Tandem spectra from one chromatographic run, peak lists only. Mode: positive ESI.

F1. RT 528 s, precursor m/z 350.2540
  80.0445 [6]
  87.0621 [26]
  91.0209 [17]
  101.9014 [6]
  105.0727 [43]
  109.0312 [18]
  115.0936 [76]
  133.1042 [100]
  135.0833 [14]
  143.0886 [74]
  171.1201 [98]

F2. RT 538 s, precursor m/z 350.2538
  75.0258 [4]
  87.0623 [26]
  91.0208 [12]
  105.0729 [43]
  107.0524 [7]
  109.0313 [18]
  115.0936 [71]
  133.1042 [94]
  135.0833 [18]
  143.0887 [64]
  156.1199 [6]
  171.1201 [100]
  173.9226 [4]
  179.8902 [4]
  263.1244 [4]
  268.0576 [3]

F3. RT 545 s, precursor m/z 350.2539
  75.0260 [5]
  87.0621 [20]
  91.0206 [17]
  93.0363 [4]
  105.0726 [43]
  107.0520 [8]
  109.0313 [15]
  115.0936 [83]
  117.0732 [3]
  133.1042 [83]
  135.0835 [14]
  143.0886 [58]
  156.1200 [6]
  171.1201 [100]
  218.1573 [5]

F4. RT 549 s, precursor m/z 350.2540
  75.0257 [4]
  77.0414 [5]
  87.0621 [25]
  89.0414 [4]
  91.0206 [19]
  105.0726 [48]
  107.0518 [10]
  109.0312 [16]
  115.0934 [82]
  117.0728 [5]
  133.1041 [90]
  134.0995 [4]
  135.0833 [23]
  143.0885 [63]
  144.1195 [4]
  156.1211 [5]
  171.1199 [100]
  218.1569 [5]

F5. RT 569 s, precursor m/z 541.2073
  89.0601 [35]
  133.0867 [21]
  155.0112 [20]
  214.9263 [8]
  228.9425 [43]
  246.9533 [44]
  254.9588 [8]
  266.9589 [20]
  270.9535 [18]
  284.9700 [21]
  299.2587 [8]
  302.9802 [100]
  303.0138 [7]
  313.2763 [51]
  327.2035 [10]
  328.2091 [9]
  467.1772 [6]
  541.2090 [10]

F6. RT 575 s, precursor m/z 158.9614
  55.9342 [10]
  59.9301 [12]
  72.0442 [2]
  72.9369 [4]
  76.9327 [100]
  83.0601 [3]
  84.0442 [1]
  90.9475 [1]
  94.9433 [42]
  99.9488 [3]
  100.9566 [3]
  112.9540 [2]
  113.0708 [2]
  117.9594 [47]
  118.9671 [2]
  135.9700 [3]

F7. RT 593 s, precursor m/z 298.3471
  57.0701 [11]
  74.0966 [43]
  119.6535 [5]
  121.4538 [5]
  159.3996 [6]
  173.5193 [5]
  244.4767 [6]
  256.4223 [6]
  298.3494 [100]

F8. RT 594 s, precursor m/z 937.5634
  141.0659 [65]
  197.0805 [6]
  221.9863 [8]
  339.1916 [23]
  482.2550 [8]
  523.2992 [8]
  937.5630 [100]

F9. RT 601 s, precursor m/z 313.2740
  67.0539 [37]
  69.0696 [35]
  71.0853 [78]
  77.8776 [5]
  81.0696 [73]
  83.0852 [36]
  85.1009 [31]
  89.0596 [14]
  93.0686 [6]
  95.0853 [100]
  97.1012 [13]
  109.1010 [47]
  123.1166 [18]
  257.2449 [6]
  303.2434 [6]
  313.2752 [66]

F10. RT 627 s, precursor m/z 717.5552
  87.0453 [10]
  89.0545 [16]
  89.0614 [100]
  90.0649 [12]
  106.8873 [4]
  133.0887 [60]
  134.0919 [10]
  156.1336 [4]
  177.1163 [12]
  263.9668 [5]
  503.3177 [12]
  504.3215 [27]
  670.5903 [5]
  717.5635 [6]

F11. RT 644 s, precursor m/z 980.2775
  149.0444 [54]
  167.0552 [16]
  221.0843 [53]
  225.0429 [40]
  227.0222 [9]
  239.0947 [37]
  281.0514 [52]
  285.0099 [25]
  295.1036 [11]
  299.0619 [100]
  341.0172 [23]
  344.9756 [21]
  355.0695 [71]
  359.0282 [76]
  415.0367 [27]
  418.9958 [9]
  429.0887 [57]
  503.1081 [26]

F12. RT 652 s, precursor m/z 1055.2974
  149.0448 [69]
  167.0556 [18]
  221.0846 [65]
  222.0849 [19]
  225.0431 [34]
  239.0956 [45]
  281.0513 [51]
  285.0100 [35]
  299.0622 [96]
  300.0633 [35]
  301.0606 [21]
  341.0190 [19]
  355.0700 [100]
  356.0701 [48]
  357.0681 [40]
  359.0283 [40]
  360.0299 [24]
  429.0886 [33]

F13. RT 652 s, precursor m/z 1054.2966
  149.0442 [34]
  167.0549 [12]
  221.0840 [46]
  225.0425 [27]
  227.0216 [7]
  239.0941 [33]
  281.0509 [32]
  285.0099 [25]
  295.1023 [8]
  299.0617 [73]
  341.0171 [14]
  344.9756 [15]
  355.0688 [100]
  359.0276 [35]
  415.0363 [18]
  418.9949 [8]
  429.0873 [26]
  503.1074 [8]

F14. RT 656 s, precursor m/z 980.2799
  149.0447 [45]
  167.0554 [16]
  221.0845 [52]
  225.0429 [34]
  227.0222 [10]
  239.0949 [42]
  281.0514 [49]
  285.0098 [24]
  295.1038 [9]
  299.0620 [100]
  341.0177 [25]
  344.9761 [17]
  355.0695 [75]
  359.0280 [68]
  415.0364 [31]
  418.9950 [8]
  429.0885 [56]
  503.1073 [24]

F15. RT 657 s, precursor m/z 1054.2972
  149.0440 [41]
  167.0546 [14]
  221.0839 [49]
  225.0422 [29]
  239.0942 [35]
  268.9781 [6]
  281.0510 [31]
  285.0090 [29]
  295.1033 [12]
  299.0616 [72]
  341.0171 [16]
  344.9755 [19]
  355.0689 [100]
  359.0277 [45]
  415.0363 [19]
  418.9952 [11]
  429.0884 [25]
  503.1087 [11]

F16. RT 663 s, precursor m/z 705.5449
  87.0452 [8]
  88.0485 [2]
  89.0608 [100]
  90.0642 [22]
  91.0653 [10]
  131.0718 [3]
  133.0878 [50]
  134.0913 [22]
  135.0928 [9]
  136.0954 [2]
  177.1150 [8]
  178.1183 [5]
  179.1207 [4]
  221.1414 [2]
  504.3183 [5]
  505.3213 [15]
  506.3233 [18]
  564.5167 [2]

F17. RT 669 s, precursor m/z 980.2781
  149.0448 [53]
  167.0554 [19]
  221.0846 [50]
  225.0430 [43]
  239.0948 [43]
  281.0513 [49]
  282.0521 [20]
  285.0098 [21]
  299.0619 [100]
  300.0624 [39]
  341.0169 [23]
  355.0691 [64]
  356.0697 [36]
  359.0277 [61]
  360.0280 [36]
  415.0361 [20]
  429.0877 [42]
  430.0885 [31]

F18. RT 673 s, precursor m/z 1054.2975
  149.0450 [61]
  167.0555 [20]
  221.0849 [62]
  225.0432 [38]
  239.0953 [48]
  281.0519 [40]
  285.0110 [27]
  299.0626 [82]
  300.0634 [32]
  301.0609 [24]
  355.0704 [100]
  356.0709 [47]
  357.0688 [41]
  359.0291 [40]
  360.0288 [18]
  415.0389 [19]
  429.0903 [24]
  431.0891 [19]

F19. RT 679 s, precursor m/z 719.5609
  87.0449 [10]
  89.0607 [100]
  90.0641 [24]
  91.0652 [11]
  131.0718 [4]
  133.0876 [59]
  134.0912 [20]
  135.0926 [9]
  136.0950 [3]
  175.0980 [2]
  177.1149 [9]
  178.1181 [7]
  179.1206 [2]
  222.1447 [3]
  504.3196 [5]
  505.3194 [14]
  506.3225 [13]
  719.5674 [8]

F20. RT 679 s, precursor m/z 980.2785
  149.0446 [57]
  167.0551 [21]
  221.0843 [60]
  225.0428 [41]
  239.0946 [42]
  281.0507 [52]
  282.0512 [21]
  285.0092 [25]
  299.0617 [100]
  300.0623 [38]
  341.0177 [23]
  355.0688 [69]
  356.0694 [41]
  359.0273 [62]
  360.0279 [31]
  415.0358 [22]
  429.0877 [45]
  430.0885 [37]

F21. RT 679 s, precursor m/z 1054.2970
  149.0457 [52]
  167.0565 [17]
  221.0862 [55]
  225.0444 [31]
  239.0968 [30]
  281.0540 [41]
  282.0546 [17]
  285.0122 [30]
  299.0645 [79]
  300.0650 [32]
  341.0202 [20]
  355.0723 [100]
  356.0724 [61]
  359.0306 [34]
  360.0320 [17]
  415.0406 [16]
  429.0924 [28]
  648.2928 [14]

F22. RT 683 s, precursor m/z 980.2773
  149.0449 [71]
  221.0845 [70]
  225.0429 [48]
  239.0949 [51]
  281.0514 [51]
  282.0522 [33]
  299.0618 [100]
  300.0622 [58]
  301.0602 [46]
  355.0689 [60]
  356.0695 [52]
  357.0669 [45]
  359.0276 [60]
  360.0276 [48]
  361.0259 [41]
  429.0874 [33]
  430.0879 [35]
  431.0864 [34]

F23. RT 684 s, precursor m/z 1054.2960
  149.0443 [53]
  167.0549 [20]
  221.0842 [62]
  225.0424 [33]
  239.0944 [45]
  281.0508 [47]
  282.0522 [18]
  285.0097 [36]
  299.0616 [89]
  300.0617 [28]
  341.0175 [18]
  355.0689 [100]
  356.0696 [50]
  359.0275 [49]
  360.0281 [24]
  415.0359 [20]
  429.0881 [26]
  430.0898 [19]

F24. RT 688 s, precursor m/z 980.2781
  149.0447 [56]
  167.0553 [20]
  221.0844 [59]
  225.0429 [42]
  239.0948 [43]
  281.0512 [50]
  282.0522 [22]
  285.0099 [27]
  299.0618 [100]
  300.0623 [40]
  341.0175 [26]
  355.0691 [67]
  356.0697 [38]
  359.0278 [63]
  360.0280 [34]
  415.0359 [23]
  429.0880 [44]
  430.0888 [35]

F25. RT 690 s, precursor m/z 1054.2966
  149.0446 [55]
  167.0552 [19]
  221.0845 [63]
  225.0431 [36]
  239.0950 [49]
  281.0516 [44]
  285.0100 [26]
  299.0622 [73]
  300.0624 [27]
  301.0599 [22]
  355.0699 [100]
  356.0708 [43]
  357.0679 [41]
  359.0284 [43]
  360.0288 [17]
  361.0270 [18]
  415.0369 [17]
  429.0891 [22]

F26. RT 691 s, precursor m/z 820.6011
  89.0600 [100]
  117.0913 [3]
  131.0712 [7]
  133.0867 [91]
  175.0972 [4]
  177.1134 [19]
  221.1386 [4]
  265.1656 [3]
  278.7824 [2]
  283.1772 [3]
  309.1921 [2]
  353.2168 [4]
  397.2440 [3]
  441.2738 [2]
  503.3055 [2]
  635.3909 [25]
  752.5285 [4]
  820.6076 [14]

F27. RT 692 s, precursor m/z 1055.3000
  149.0448 [78]
  221.0849 [66]
  222.0852 [33]
  223.0826 [29]
  225.0436 [44]
  237.1120 [51]
  239.0950 [55]
  281.0519 [39]
  299.0622 [99]
  300.0625 [61]
  301.0600 [61]
  355.0701 [80]
  356.0704 [69]
  357.0687 [100]
  358.0676 [36]
  359.0269 [34]
  360.0299 [29]
  361.0261 [38]

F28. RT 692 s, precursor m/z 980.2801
  149.0448 [47]
  167.0555 [17]
  221.0846 [53]
  225.0431 [36]
  227.0223 [11]
  239.0950 [40]
  281.0516 [49]
  285.0101 [25]
  295.1038 [11]
  299.0621 [100]
  341.0179 [28]
  344.9763 [19]
  355.0698 [73]
  359.0283 [69]
  415.0369 [27]
  418.9953 [10]
  429.0887 [56]
  503.1075 [22]

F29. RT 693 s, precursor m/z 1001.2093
  149.0449 [14]
  281.0527 [12]
  285.0111 [23]
  286.0110 [15]
  299.0627 [27]
  300.0630 [14]
  301.0610 [12]
  355.0703 [42]
  356.0705 [40]
  357.0688 [45]
  358.0675 [15]
  359.0301 [25]
  360.0308 [16]
  361.0259 [17]
  371.1031 [16]
  372.1032 [12]
  430.0907 [13]
  1001.2103 [100]

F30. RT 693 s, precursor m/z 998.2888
  149.0442 [16]
  167.0545 [7]
  221.0843 [6]
  223.0636 [13]
  225.0430 [9]
  268.9780 [12]
  281.0510 [23]
  285.0096 [42]
  299.0618 [36]
  303.0197 [4]
  341.0180 [19]
  355.0691 [100]
  359.0276 [46]
  371.1001 [28]
  429.0282 [4]
  429.0887 [34]
  445.1209 [6]
  503.1094 [5]

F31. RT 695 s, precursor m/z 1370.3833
  149.0446 [25]
  221.0845 [11]
  225.0430 [17]
  239.0947 [13]
  268.9790 [17]
  281.0508 [20]
  285.0099 [47]
  286.0114 [12]
  299.0627 [46]
  300.0620 [13]
  341.0186 [25]
  355.0701 [100]
  356.0704 [34]
  357.0685 [26]
  359.0282 [57]
  360.0297 [19]
  371.1016 [18]
  429.0905 [28]

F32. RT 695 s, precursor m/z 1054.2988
  149.0445 [39]
  167.0551 [13]
  221.0843 [48]
  225.0427 [30]
  239.0947 [34]
  268.9782 [8]
  281.0512 [33]
  285.0099 [24]
  295.1028 [9]
  299.0619 [77]
  341.0179 [18]
  344.9758 [17]
  355.0692 [100]
  359.0279 [41]
  415.0362 [18]
  418.9954 [10]
  429.0885 [29]
  503.1074 [10]

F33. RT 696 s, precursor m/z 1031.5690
  237.2231 [3]
  369.2964 [12]
  559.5204 [17]
  624.6623 [4]
  624.7733 [4]
  911.3815 [4]
  975.5171 [8]
  1031.5665 [100]

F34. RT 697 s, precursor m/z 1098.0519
  559.5167 [52]
  560.5200 [100]
  561.5231 [51]

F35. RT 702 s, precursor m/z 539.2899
  87.0442 [1]
  89.0595 [6]
  133.0856 [3]
  281.2957 [19]
  282.2791 [34]
  282.3033 [16]
  283.2834 [100]
  284.2861 [62]
  284.3234 [1]
  299.3066 [15]
  300.3096 [33]
  301.3126 [20]
  337.0501 [1]
  539.2911 [10]

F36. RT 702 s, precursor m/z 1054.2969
  149.0447 [40]
  167.0555 [14]
  221.0844 [47]
  225.0431 [31]
  227.0224 [9]
  239.0948 [37]
  268.9784 [9]
  281.0513 [37]
  285.0099 [26]
  295.1028 [9]
  299.0618 [75]
  341.0178 [17]
  344.9759 [16]
  355.0691 [100]
  359.0278 [47]
  415.0358 [22]
  429.0878 [27]
  503.1069 [11]

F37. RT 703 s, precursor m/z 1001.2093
  115.8454 [3]
  374.2111 [5]
  1001.2092 [100]

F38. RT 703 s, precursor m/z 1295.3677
  149.0448 [29]
  225.0437 [18]
  268.9798 [15]
  281.0512 [27]
  285.0103 [50]
  299.0623 [55]
  300.0637 [12]
  341.0197 [21]
  344.9769 [13]
  355.0703 [100]
  356.0702 [31]
  357.0683 [24]
  359.0283 [49]
  360.0293 [25]
  371.0999 [17]
  429.0897 [38]
  430.0897 [23]
  431.0867 [15]

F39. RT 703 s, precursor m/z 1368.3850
  149.0448 [22]
  221.0852 [13]
  223.0646 [9]
  225.0428 [14]
  239.0949 [10]
  268.9780 [19]
  281.0522 [20]
  285.0106 [47]
  299.0620 [44]
  341.0182 [22]
  344.9740 [8]
  355.0702 [100]
  359.0286 [56]
  371.1013 [22]
  415.0385 [8]
  429.0884 [37]
  445.1196 [10]
  503.1078 [8]

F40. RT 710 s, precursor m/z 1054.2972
  149.0445 [36]
  167.0552 [13]
  221.0842 [47]
  225.0427 [27]
  227.0219 [10]
  239.0945 [38]
  281.0511 [36]
  285.0096 [24]
  295.1026 [9]
  299.0615 [74]
  341.0170 [16]
  344.9752 [16]
  355.0688 [100]
  359.0273 [37]
  415.0353 [20]
  418.9944 [10]
  429.0876 [27]
  503.1064 [11]

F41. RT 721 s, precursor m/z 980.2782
  149.0446 [56]
  167.0552 [19]
  221.0843 [58]
  225.0429 [39]
  239.0947 [42]
  281.0512 [49]
  282.0521 [20]
  285.0097 [24]
  299.0617 [100]
  300.0624 [41]
  341.0172 [25]
  355.0690 [65]
  356.0696 [36]
  359.0276 [63]
  360.0279 [33]
  415.0359 [22]
  429.0880 [42]
  430.0887 [33]

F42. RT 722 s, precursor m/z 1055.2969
  149.0451 [57]
  167.0558 [20]
  221.0848 [61]
  225.0434 [39]
  239.0952 [56]
  281.0521 [42]
  285.0105 [27]
  299.0624 [90]
  300.0630 [31]
  301.0599 [29]
  355.0699 [100]
  356.0706 [43]
  357.0680 [42]
  359.0284 [45]
  361.0264 [19]
  415.0378 [17]
  429.0893 [25]
  431.0872 [19]

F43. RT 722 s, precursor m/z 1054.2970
  149.0447 [36]
  167.0555 [14]
  221.0846 [48]
  225.0430 [30]
  227.0222 [9]
  239.0951 [34]
  268.9782 [9]
  281.0516 [36]
  285.0102 [26]
  299.0621 [69]
  341.0182 [16]
  344.9765 [15]
  355.0698 [100]
  359.0282 [38]
  415.0365 [20]
  418.9951 [9]
  429.0888 [29]
  503.1070 [11]

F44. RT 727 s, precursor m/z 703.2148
  89.0608 [100]
  91.0585 [21]
  133.0878 [57]
  149.0470 [21]
  223.0674 [39]
  281.0562 [18]
  285.0147 [35]
  286.0156 [22]
  299.0671 [33]
  300.0675 [23]
  355.0757 [70]
  356.0764 [81]
  359.0342 [34]
  360.0349 [31]
  371.1074 [23]
  372.1080 [24]
  429.0965 [17]
  430.0972 [31]

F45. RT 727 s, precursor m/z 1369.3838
  149.0447 [25]
  221.0845 [17]
  225.0432 [16]
  239.0942 [9]
  268.9769 [12]
  281.0522 [20]
  285.0098 [51]
  299.0621 [48]
  300.0636 [15]
  341.0170 [24]
  355.0696 [100]
  356.0707 [34]
  359.0278 [52]
  360.0290 [21]
  371.1001 [23]
  415.0382 [11]
  429.0895 [29]
  430.0874 [17]

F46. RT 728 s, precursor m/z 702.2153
  87.0451 [10]
  89.0608 [100]
  91.0585 [14]
  133.0878 [64]
  167.0580 [11]
  177.1150 [15]
  223.0673 [28]
  225.0467 [11]
  268.9831 [9]
  285.0148 [26]
  297.0876 [6]
  299.0671 [40]
  355.0757 [77]
  359.0341 [50]
  371.1074 [25]
  429.0964 [25]
  445.1279 [6]
  503.3148 [27]

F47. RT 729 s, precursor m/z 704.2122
  87.0449 [9]
  89.0607 [100]
  90.0642 [14]
  91.0583 [7]
  133.0878 [57]
  134.0913 [14]
  177.1148 [10]
  223.0667 [11]
  285.0143 [9]
  287.0118 [7]
  299.0667 [9]
  355.0755 [22]
  356.0763 [10]
  357.0743 [23]
  361.0323 [11]
  431.0956 [9]
  504.3176 [9]
  505.3213 [11]

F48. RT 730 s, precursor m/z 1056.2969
  149.0448 [79]
  167.0554 [31]
  221.0847 [78]
  223.0829 [33]
  225.0433 [48]
  239.0953 [63]
  281.0522 [51]
  285.0106 [36]
  299.0625 [100]
  300.0630 [49]
  301.0606 [59]
  355.0703 [86]
  356.0707 [80]
  357.0682 [94]
  358.0690 [40]
  359.0276 [35]
  360.0293 [32]
  361.0273 [48]

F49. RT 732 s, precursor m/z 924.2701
  149.0448 [14]
  167.0554 [5]
  223.0638 [12]
  225.0431 [9]
  239.0950 [4]
  268.9783 [11]
  281.0514 [16]
  285.0099 [36]
  299.0619 [34]
  324.9866 [4]
  341.0175 [18]
  355.0694 [100]
  359.0279 [47]
  371.1006 [25]
  373.0792 [4]
  415.0375 [4]
  429.0883 [30]
  445.1195 [8]

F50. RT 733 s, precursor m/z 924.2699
  149.0446 [33]
  285.0103 [52]
  286.0102 [33]
  287.0081 [27]
  299.0623 [53]
  300.0633 [34]
  341.0187 [25]
  355.0697 [96]
  356.0706 [100]
  357.0683 [82]
  358.0691 [35]
  359.0285 [56]
  360.0290 [38]
  361.0260 [39]
  372.1034 [24]
  429.0884 [26]
  430.0887 [25]
  431.0874 [26]

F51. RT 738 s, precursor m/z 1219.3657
  149.0442 [21]
  225.0426 [17]
  268.9783 [14]
  281.0512 [22]
  285.0096 [52]
  286.0104 [15]
  299.0622 [44]
  300.0631 [12]
  341.0181 [22]
  355.0692 [100]
  356.0707 [32]
  357.0678 [19]
  359.0281 [57]
  360.0281 [16]
  361.0259 [14]
  371.1011 [23]
  429.0889 [31]
  431.0871 [10]

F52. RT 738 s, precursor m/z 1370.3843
  149.0445 [29]
  225.0433 [21]
  268.9784 [17]
  281.0515 [32]
  285.0107 [48]
  286.0100 [20]
  299.0626 [61]
  300.0627 [16]
  341.0173 [26]
  355.0702 [100]
  356.0711 [45]
  357.0688 [29]
  359.0281 [72]
  360.0285 [17]
  361.0273 [15]
  371.1017 [26]
  429.0884 [30]
  430.0911 [19]

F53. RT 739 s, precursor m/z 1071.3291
  149.0443 [20]
  167.0550 [9]
  223.0639 [11]
  225.0424 [11]
  268.9780 [14]
  281.0510 [21]
  285.0098 [49]
  286.0107 [14]
  299.0617 [38]
  300.0626 [13]
  341.0182 [19]
  355.0692 [100]
  356.0695 [45]
  359.0280 [52]
  360.0284 [26]
  371.1006 [25]
  429.0875 [26]
  430.0884 [16]

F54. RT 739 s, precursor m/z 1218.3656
  149.0444 [14]
  167.0548 [5]
  221.0831 [4]
  223.0628 [7]
  225.0429 [12]
  268.9788 [13]
  281.0519 [19]
  285.0097 [42]
  299.0619 [41]
  324.9888 [6]
  341.0175 [19]
  355.0693 [100]
  359.0278 [56]
  371.1006 [26]
  373.0804 [5]
  415.0341 [6]
  429.0882 [33]
  445.1208 [10]

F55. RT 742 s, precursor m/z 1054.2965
  149.0447 [52]
  167.0553 [20]
  221.0845 [65]
  222.0852 [18]
  225.0430 [44]
  239.0949 [49]
  281.0514 [45]
  285.0099 [32]
  299.0619 [92]
  300.0626 [34]
  341.0177 [16]
  355.0694 [100]
  356.0700 [57]
  359.0280 [47]
  360.0283 [22]
  415.0364 [20]
  429.0884 [28]
  430.0892 [23]

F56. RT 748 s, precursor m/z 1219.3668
  149.0443 [23]
  223.0643 [11]
  225.0432 [12]
  268.9777 [19]
  281.0509 [22]
  285.0098 [49]
  286.0105 [13]
  299.0618 [48]
  341.0184 [20]
  355.0692 [100]
  356.0702 [40]
  357.0667 [28]
  359.0282 [56]
  360.0283 [19]
  361.0262 [15]
  371.1007 [25]
  429.0878 [29]
  431.0875 [11]

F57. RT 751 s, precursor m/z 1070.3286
  149.0442 [13]
  167.0553 [4]
  223.0635 [9]
  225.0426 [9]
  268.9771 [13]
  281.0506 [16]
  285.0096 [40]
  299.0615 [35]
  303.0191 [4]
  324.9855 [4]
  341.0176 [15]
  342.9969 [4]
  355.0689 [100]
  359.0272 [48]
  371.1003 [25]
  373.0821 [4]
  429.0879 [23]
  445.1190 [8]

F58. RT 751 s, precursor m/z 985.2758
  149.0458 [87]
  221.0862 [66]
  225.0447 [44]
  239.0968 [46]
  281.0535 [44]
  282.0542 [38]
  299.0644 [92]
  300.0649 [72]
  301.0623 [100]
  355.0725 [48]
  356.0728 [43]
  357.0707 [74]
  358.0707 [46]
  359.0306 [41]
  360.0314 [46]
  361.0291 [73]
  431.0908 [52]
  432.0908 [46]

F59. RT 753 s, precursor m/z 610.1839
  91.0573 [13]
  149.0450 [16]
  167.0556 [5]
  221.0847 [27]
  225.0433 [2]
  239.0953 [19]
  268.9788 [10]
  281.0518 [13]
  285.0102 [31]
  299.0623 [24]
  310.3111 [2]
  344.9767 [5]
  355.0701 [100]
  371.1014 [2]
  373.0806 [3]
  400.9850 [5]
  415.0376 [6]
  418.9959 [8]

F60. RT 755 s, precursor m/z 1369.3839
  149.0450 [27]
  225.0429 [17]
  239.0960 [13]
  268.9787 [18]
  281.0519 [23]
  285.0107 [52]
  286.0107 [12]
  299.0627 [45]
  300.0635 [13]
  341.0187 [16]
  355.0706 [100]
  356.0715 [38]
  359.0294 [51]
  360.0288 [19]
  371.1022 [16]
  372.1038 [12]
  429.0888 [32]
  430.0896 [15]

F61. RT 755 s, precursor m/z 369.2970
  64.9773 [6]
  97.0995 [5]
  289.3211 [6]
  339.0074 [5]
  369.2985 [100]

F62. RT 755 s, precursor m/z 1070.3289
  149.0445 [13]
  167.0553 [4]
  223.0638 [8]
  225.0425 [8]
  239.0943 [5]
  268.9773 [12]
  281.0511 [20]
  285.0096 [37]
  299.0617 [43]
  324.9861 [6]
  341.0173 [18]
  344.9747 [5]
  355.0694 [100]
  359.0280 [49]
  371.1002 [24]
  373.0817 [4]
  429.0887 [24]
  445.1199 [9]

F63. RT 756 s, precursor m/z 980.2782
  149.0446 [67]
  221.0843 [60]
  225.0428 [43]
  239.0945 [45]
  281.0510 [49]
  285.0097 [26]
  299.0616 [100]
  300.0621 [33]
  301.0596 [31]
  341.0172 [25]
  355.0689 [61]
  356.0695 [27]
  357.0670 [28]
  359.0275 [59]
  360.0277 [28]
  361.0253 [30]
  429.0876 [39]
  431.0862 [30]

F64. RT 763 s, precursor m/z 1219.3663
  149.0444 [20]
  225.0428 [15]
  268.9785 [13]
  281.0512 [24]
  285.0097 [47]
  286.0105 [14]
  299.0618 [40]
  300.0617 [13]
  341.0172 [24]
  355.0695 [100]
  356.0707 [38]
  357.0675 [29]
  359.0280 [57]
  360.0276 [18]
  361.0257 [16]
  371.1006 [31]
  429.0891 [27]
  430.0878 [13]

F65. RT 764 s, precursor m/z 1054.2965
  149.0447 [54]
  167.0553 [20]
  221.0844 [54]
  225.0431 [39]
  239.0949 [45]
  281.0516 [38]
  285.0101 [24]
  299.0619 [81]
  300.0634 [28]
  301.0598 [23]
  341.0179 [16]
  355.0694 [100]
  356.0702 [42]
  357.0677 [39]
  359.0281 [39]
  360.0278 [16]
  415.0360 [16]
  429.0887 [23]

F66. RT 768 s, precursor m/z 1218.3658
  149.0442 [21]
  225.0423 [10]
  268.9779 [17]
  281.0509 [25]
  285.0096 [52]
  286.0102 [13]
  299.0616 [49]
  300.0612 [11]
  341.0172 [21]
  355.0691 [100]
  356.0696 [40]
  357.0681 [25]
  359.0279 [58]
  360.0287 [19]
  361.0263 [15]
  371.1000 [26]
  429.0881 [27]
  431.0875 [10]

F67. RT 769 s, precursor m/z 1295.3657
  149.0443 [26]
  221.0844 [16]
  225.0425 [18]
  268.9779 [14]
  281.0511 [23]
  285.0095 [47]
  286.0093 [12]
  299.0616 [50]
  300.0624 [15]
  341.0168 [12]
  355.0690 [100]
  356.0700 [32]
  357.0666 [23]
  359.0279 [58]
  360.0274 [18]
  361.0251 [13]
  371.1006 [21]
  429.0882 [33]

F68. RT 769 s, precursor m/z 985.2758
  149.0449 [87]
  221.0849 [67]
  225.0434 [45]
  239.0955 [53]
  281.0519 [48]
  282.0521 [41]
  283.0500 [46]
  299.0626 [88]
  300.0629 [73]
  301.0604 [100]
  355.0706 [49]
  356.0714 [45]
  357.0683 [78]
  358.0689 [43]
  360.0289 [50]
  361.0271 [77]
  431.0883 [56]
  432.0887 [45]

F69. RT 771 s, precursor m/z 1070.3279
  149.0448 [19]
  268.9790 [17]
  281.0515 [19]
  285.0103 [44]
  299.0620 [41]
  300.0637 [13]
  341.0190 [17]
  355.0700 [100]
  356.0708 [40]
  357.0676 [45]
  359.0286 [51]
  360.0291 [18]
  361.0269 [16]
  371.1013 [27]
  373.0972 [13]
  429.0887 [24]
  430.0897 [16]
  431.0869 [16]

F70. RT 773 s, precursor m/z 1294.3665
  149.0444 [18]
  167.0549 [5]
  221.0842 [11]
  223.0634 [7]
  225.0428 [13]
  239.0947 [7]
  268.9776 [13]
  281.0509 [21]
  285.0097 [45]
  299.0617 [43]
  341.0173 [22]
  344.9756 [6]
  355.0692 [100]
  359.0279 [54]
  371.1006 [22]
  415.0359 [6]
  429.0883 [32]
  445.1181 [8]

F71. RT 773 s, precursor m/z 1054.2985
  149.0447 [37]
  167.0555 [14]
  221.0846 [50]
  225.0430 [30]
  227.0223 [9]
  239.0951 [39]
  281.0516 [35]
  285.0101 [25]
  295.1040 [8]
  299.0621 [78]
  341.0183 [16]
  344.9762 [15]
  355.0698 [100]
  359.0282 [42]
  415.0369 [22]
  418.9952 [9]
  429.0889 [27]
  503.1075 [12]

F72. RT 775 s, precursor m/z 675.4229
  89.0592 [22]
  90.0627 [3]
  90.9756 [2]
  96.9190 [2]
  133.0853 [13]
  134.0885 [3]
  177.1122 [3]
  396.4820 [2]
  634.3502 [13]
  675.4219 [100]

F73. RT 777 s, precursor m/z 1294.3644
  149.0445 [17]
  221.0840 [9]
  223.0635 [7]
  225.0428 [12]
  239.0947 [7]
  268.9781 [15]
  281.0511 [22]
  285.0097 [45]
  299.0618 [44]
  324.9864 [6]
  341.0172 [21]
  344.9751 [6]
  355.0689 [100]
  359.0274 [55]
  371.1003 [22]
  415.0362 [8]
  429.0878 [35]
  445.1190 [7]

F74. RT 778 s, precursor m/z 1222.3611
  149.0449 [37]
  225.0436 [25]
  281.0513 [28]
  285.0102 [63]
  286.0108 [25]
  287.0088 [24]
  299.0623 [56]
  300.0619 [32]
  301.0598 [21]
  341.0184 [26]
  355.0696 [100]
  356.0706 [69]
  357.0681 [71]
  359.0284 [50]
  360.0284 [30]
  361.0267 [32]
  371.1005 [27]
  429.0896 [37]

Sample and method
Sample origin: Amycolatopsis japonicum
Acquired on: Orbitrap ID-X
Preparation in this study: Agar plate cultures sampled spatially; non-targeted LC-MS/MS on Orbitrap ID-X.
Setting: agar plate
Genotype: EDDS gene deletion mutant
Data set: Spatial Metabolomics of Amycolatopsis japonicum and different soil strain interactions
